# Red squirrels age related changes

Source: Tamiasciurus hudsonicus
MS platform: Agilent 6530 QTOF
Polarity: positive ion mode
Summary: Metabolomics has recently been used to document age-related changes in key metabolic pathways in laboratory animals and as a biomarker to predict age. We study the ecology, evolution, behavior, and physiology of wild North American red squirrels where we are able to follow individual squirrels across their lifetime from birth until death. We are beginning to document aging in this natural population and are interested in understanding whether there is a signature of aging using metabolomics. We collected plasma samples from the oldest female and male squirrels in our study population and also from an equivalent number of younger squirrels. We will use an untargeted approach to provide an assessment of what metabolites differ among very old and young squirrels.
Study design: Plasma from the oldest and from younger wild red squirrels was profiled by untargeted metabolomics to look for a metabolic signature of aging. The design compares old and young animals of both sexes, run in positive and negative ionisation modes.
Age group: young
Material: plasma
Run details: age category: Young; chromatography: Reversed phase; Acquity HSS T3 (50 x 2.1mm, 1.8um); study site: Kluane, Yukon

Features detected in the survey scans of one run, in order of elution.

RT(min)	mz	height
22.18	506.790	3.1e3
22.18	534.796	2.9e3
22.18	600.468	2.7e3
22.19	524.285	1.3e4
22.19	515.310	1.2e4
22.19	534.350	9.0e3
22.19	536.300	8.8e3
22.19	774.977	7.2e3
22.19	506.298	6.2e3
22.19	537.299	5.2e3
22.19	184.073	5.1e3
22.19	258.624	5.1e3
22.19	535.320	5.1e3
22.19	766.464	4.7e3
22.19	762.979	3.3e3
22.20	668.412	1.0e4
22.20	276.634	6.0e3
22.20	275.633	4.1e3
22.20	570.350	4.1e3
22.20	580.303	3.8e3
22.20	240.101	3.7e3
22.20	556.335	3.5e3
22.20	417.780	2.7e3
22.21	454.293	9.2e3
22.21	844.530	8.9e3
22.21	690.398	6.3e3
22.21	604.306	3.1e3
22.21	667.400	2.7e3
22.22	530.322	1.8e4
22.22	373.235	6.8e3
22.22	463.302	6.7e3
22.22	718.426	6.6e3
22.22	846.545	5.2e3
22.22	830.547	4.5e3
22.22	273.647	3.4e3
22.22	475.758	3.3e3
22.22	576.283	3.0e3
22.22	814.536	3.0e3
22.22	870.541	2.6e3
22.23	410.258	1.6e4
22.23	618.375	1.3e4
22.23	866.514	1.3e4
22.23	807.441	1.2e4
22.23	507.329	8.0e3
22.23	722.426	6.9e3
22.23	216.093	4.3e3
22.23	297.241	4.2e3
22.23	408.758	3.2e3
22.23	259.226	3.0e3
22.23	551.351	8.6e3
22.23	776.437	5.5e3
22.23	740.416	4.4e3
22.23	744.434	4.4e3
22.23	510.342	3.9e3
22.23	169.604	3.7e3
22.23	732.432	3.5e3
22.23	754.434	3.2e3
22.23	906.560	3.1e3
22.23	600.285	3.1e3
22.23	710.418	3.0e3
22.23	736.432	2.8e3
22.23	873.561	2.6e3
22.23	91.040	2.6e3
22.24	864.500	1.8e4
22.24	842.517	1.1e4
22.24	437.304	5.4e3
22.24	357.238	5.0e3
22.24	375.250	4.2e3
22.24	438.299	3.8e3
22.24	126.985	3.6e3
22.24	760.439	3.2e3
22.24	900.535	2.8e3
22.24	872.553	2.8e3
22.24	385.164	2.7e3
22.25	333.241	1.8e4
22.25	293.246	1.0e4
22.25	140.994	8.6e3
22.25	658.369	7.0e3
22.25	292.654	7.0e3
22.25	349.237	6.7e3
22.25	848.560	5.9e3
22.25	882.541	4.5e3
22.25	720.417	3.8e3
22.25	182.982	3.5e3
22.25	784.439	3.0e3
22.25	890.552	2.8e3
22.25	742.427	2.7e3
22.26	141.959	1.3e4
22.26	365.268	1.1e4
22.26	624.386	1.1e4
22.26	99.969	1.0e4
22.26	636.386	9.8e3
22.26	678.402	9.1e3
22.26	806.552	8.4e3
22.26	595.381	8.4e3
22.26	347.256	6.8e3
22.26	305.246	5.8e3
22.26	116.986	4.9e3
22.26	874.570	4.9e3
22.26	832.562	4.5e3
22.26	167.013	4.1e3
22.26	680.411	4.1e3
22.26	101.965	3.7e3
22.26	382.289	3.6e3
22.26	158.997	3.1e3
22.26	590.424	3.0e3
22.26	277.214	2.9e3
22.26	646.374	2.7e3
22.26	770.431	2.6e3
22.27	596.361	1.4e4
22.27	790.557	1.4e4
22.27	145.955	1.1e4
22.27	363.253	7.4e3
22.27	639.413	7.4e3
22.27	640.397	5.2e3
22.27	504.309	5.1e3
22.27	706.420	5.1e3
22.27	344.678	4.4e3
22.27	704.412	4.1e3
22.27	716.411	4.1e3
22.27	299.256	4.0e3
22.27	688.385	3.9e3
22.27	814.552	3.7e3
22.27	748.434	3.5e3
22.27	142.989	3.4e3
22.27	140.961	3.2e3
22.27	860.541	3.2e3
22.27	355.283	2.9e3
22.28	683.432	6.7e3
22.28	592.336	5.4e3
22.28	586.309	3.6e3
22.28	297.147	1.4e4
22.28	570.355	1.1e4
22.28	277.633	8.2e3
22.28	666.397	7.1e3
22.28	298.145	5.6e3
22.28	727.455	4.4e3
22.28	632.357	4.3e3
22.28	296.146	4.1e3
22.28	598.266	3.5e3
22.28	276.135	2.6e3
22.29	771.965	1.8e4
22.29	765.985	1.5e4
22.29	610.370	1.3e4
22.29	770.964	7.0e3
22.29	523.799	6.1e3
22.29	770.462	4.3e3
22.31	478.326	7.8e3
22.33	949.624	1.4e4
22.33	775.985	9.2e3
22.33	971.606	4.8e3
22.33	778.993	4.5e3
22.33	784.970	3.8e3
22.33	599.435	3.5e3
22.33	783.966	2.8e3
22.34	975.639	7.9e3
22.34	528.822	7.3e3
22.34	787.984	6.9e3
22.34	275.635	6.3e3
22.34	537.309	5.5e3
22.34	476.276	5.4e3
22.34	468.349	4.9e3
22.34	796.972	3.7e3
22.34	791.988	3.1e3
22.35	540.321	1.9e4
22.35	549.325	6.7e3
22.35	634.371	5.9e3
22.35	297.239	3.8e3
22.35	790.990	3.0e3
22.36	565.325	5.2e3
22.36	549.809	4.3e3
22.36	300.641	3.5e3
22.36	586.311	3.4e3
22.36	553.330	3.0e3
22.37	874.576	8.6e3
22.37	301.642	7.2e3
22.37	858.581	6.5e3
22.37	862.544	5.5e3
22.37	564.330	5.4e3
22.37	104.107	5.3e3
22.37	302.641	3.1e3
22.38	616.358	1.5e4
22.38	504.313	1.5e4
22.38	341.267	1.5e4
22.38	316.666	1.1e4
22.38	534.351	9.1e3
22.38	325.653	5.9e3
22.38	299.259	3.8e3
22.38	574.315	3.6e3
22.38	331.226	3.1e3
22.38	317.247	3.0e3
22.38	708.431	2.8e3
22.38	484.434	2.6e3
22.38	676.417	1.8e4
22.38	718.427	1.4e4
22.38	698.402	1.1e4
22.38	141.960	1.1e4
22.38	99.970	9.7e3
22.38	304.656	7.0e3
22.38	321.240	6.1e3
